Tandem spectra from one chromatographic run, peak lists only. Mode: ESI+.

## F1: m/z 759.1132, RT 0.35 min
strong (>30%): 121.0644 622.0290
medium (5-30%): 138.0912 623.0315
weak (<5%): 122.0681 540.0054

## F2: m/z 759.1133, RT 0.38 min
strong (>30%): 121.0643 622.0283
medium (5-30%): 138.0913 623.0328
weak (<5%): 122.0687 624.0334

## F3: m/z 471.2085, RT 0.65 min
strong (>30%): 195.0757 223.0707
medium (5-30%): 132.0642 224.0761 294.1455 322.1406
weak (<5%): 129.1035 155.0805 173.0915 179.0816 196.0755 232.1414 295.1453 323.1627

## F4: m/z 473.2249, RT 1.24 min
strong (>30%): 195.0753 223.0704
medium (5-30%): 116.0696 196.0768 213.0851 224.0738 294.1427 295.1475 322.1416
weak (<5%): 225.0804 232.1406

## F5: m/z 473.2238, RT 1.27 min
strong (>30%): 195.0760 223.0707
medium (5-30%): 116.0701 196.0807 224.0749 294.1450 322.1407
weak (<5%): 149.0726 166.0467 167.0772 232.1437

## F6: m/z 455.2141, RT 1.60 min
strong (>30%): 195.0764 223.0715
medium (5-30%): 132.0648 196.0801 213.0874 224.0717 294.1439
weak (<5%): 86.0611 116.0715 260.1381 322.1372

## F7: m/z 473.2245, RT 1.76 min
strong (>30%): 195.0759 223.0715
medium (5-30%): 196.0786 224.0699 294.1435 322.1403
weak (<5%): 116.0683 122.0627 149.0714 166.0469 167.0777 232.1484 260.1386 276.1283

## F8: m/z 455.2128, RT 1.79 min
strong (>30%): 195.0760 223.0705
medium (5-30%): 116.0708 196.0780 224.0739 294.1413 322.1397
weak (<5%): 122.0605 157.0916 166.0498 167.0810 215.1404 276.1297 295.1406

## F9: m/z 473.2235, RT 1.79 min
strong (>30%): 195.0761 223.0705
medium (5-30%): 116.0698 196.0809 224.0735 294.1422 295.1502 322.1374
weak (<5%): 213.0850 276.1316

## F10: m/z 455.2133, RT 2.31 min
strong (>30%): 195.0764 223.0702
medium (5-30%): 70.0649 116.0734 129.1005 179.0804 194.0853 196.0798 205.0465 224.0737 238.0733 248.1387 294.1454 322.1370

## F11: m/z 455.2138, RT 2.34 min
strong (>30%): 195.0756 223.0709
medium (5-30%): 116.0679 136.0776 166.0490 196.0801 224.0728 294.1395 322.1519
weak (<5%): 130.0633 177.0887

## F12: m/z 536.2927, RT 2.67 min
strong (>30%): 200.1386 228.1327
medium (5-30%): 86.0970 141.1041 155.1165 173.0928 183.1124 201.1419 212.1004 299.1367 346.2067 373.1956 447.2581 534.2878

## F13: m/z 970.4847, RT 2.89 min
strong (>30%): 699.3309 798.3980 799.4028
medium (5-30%): 416.1357 487.1796 569.2214 586.2462 668.2939 682.3018 700.3376 770.3959 781.3726 800.4131 970.4903

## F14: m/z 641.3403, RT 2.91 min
strong (>30%): 235.1431 261.1228
medium (5-30%): 72.0817 127.0866 136.0751 206.1165 217.1528 233.1277 234.1119 236.1471 244.0958 262.1256 360.1902 477.2709

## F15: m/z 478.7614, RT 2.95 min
strong (>30%): 173.1279
medium (5-30%): 86.0963 157.0967 159.0918 174.1313 185.0914 201.1230 212.1016 316.1651 333.1904 336.6746 340.1608 427.1939 444.2263

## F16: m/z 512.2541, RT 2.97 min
strong (>30%): 129.1013 187.1436
medium (5-30%): 86.0959 101.0697 142.1222 175.0707 177.0540 188.1470 209.0907 215.1370 226.1170 244.1289 263.1386 419.1370

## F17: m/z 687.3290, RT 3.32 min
strong (>30%): 206.1177 293.0950
medium (5-30%): 104.0534 159.0582 189.0710 211.1445 231.1691 234.1132 261.1249 267.1162 288.1366 294.0991 392.1635 393.1651

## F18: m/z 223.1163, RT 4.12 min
strong (>30%): 126.0259 174.0898 202.1223
medium (5-30%): 125.0163 127.0310 159.1059 170.0739 173.0835 175.0938 185.0967 187.0980 188.1060 203.1253 220.0771

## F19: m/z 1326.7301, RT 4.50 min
strong (>30%): 771.4030 772.4073 1326.7285
medium (5-30%): 284.1399 383.2099 443.2470 457.2686 511.2632 556.3321 773.4086 825.4493 938.5391 939.5384 1066.6007

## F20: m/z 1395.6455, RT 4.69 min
strong (>30%): 109.0278 169.0495 229.0703 289.0909 439.3554 457.3687
medium (5-30%): 127.0401 163.0600 170.0520 421.1339 421.3454 440.3624 458.3678 615.3870

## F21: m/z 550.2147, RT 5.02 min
strong (>30%): 411.2195 429.2325 447.2434 509.1902 527.1992
medium (5-30%): 412.2330 430.2346 448.2474 510.1858 528.2009 529.2020 545.2054 546.2001 547.3573

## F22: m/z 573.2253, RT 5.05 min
strong (>30%): 448.1379
medium (5-30%): 166.0863 283.0605 449.1437 450.1417
weak (<5%): 164.9190 180.1027 284.0599 291.1684 395.2263 475.3459 493.2033 511.2024 529.2195

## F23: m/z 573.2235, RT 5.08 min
strong (>30%): 448.1383
medium (5-30%): 166.0863 167.0935 283.0607 337.2541 449.1430 518.3298 538.2542 539.2544 571.2575
weak (<5%): 291.1656

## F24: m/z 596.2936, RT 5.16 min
strong (>30%): 596.2948
medium (5-30%): 578.2936 594.2753
weak (<5%): 505.2925 559.2831 579.2913

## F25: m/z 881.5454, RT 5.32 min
strong (>30%): 355.2614 357.2787 373.2743
medium (5-30%): 356.2643 358.2816 371.2638 374.2748 397.2742
weak (<5%): 147.1140 243.2118 319.2346 339.2661 375.2821 391.2931

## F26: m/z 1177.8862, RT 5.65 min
strong (>30%): 357.2785
medium (5-30%): 339.2682 358.2816 375.2888 376.2925
weak (<5%): 359.2851

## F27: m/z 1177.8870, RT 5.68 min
strong (>30%): 357.2788
medium (5-30%): 358.2812 375.2894 376.2922
weak (<5%): 339.2684 359.2846

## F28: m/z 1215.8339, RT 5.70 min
strong (>30%): 823.5403 824.5443
medium (5-30%): 821.5242 825.5466
weak (<5%): 805.5333 822.5289 826.5500 1215.8317

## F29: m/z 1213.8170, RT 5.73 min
strong (>30%): 819.5091 820.5118 821.5184
medium (5-30%): 435.2487 822.5223 823.5182 825.5234 826.5286
weak (<5%): 429.2382 436.2501 824.5157 837.5195 838.5284 1210.7847

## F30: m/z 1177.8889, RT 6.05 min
strong (>30%): 357.2791 358.2823 375.2894
medium (5-30%): 339.2684 359.2855 376.2929 767.5841 785.5942 786.5977
weak (<5%): 340.2718 393.2997 768.5877 787.6015

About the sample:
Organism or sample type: Acinonyx jubatus
Acquired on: maXis
Run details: treatment: Special Beef diet; health: unhealthy (liver necrosis syndrome or other condition); material: feces
Project: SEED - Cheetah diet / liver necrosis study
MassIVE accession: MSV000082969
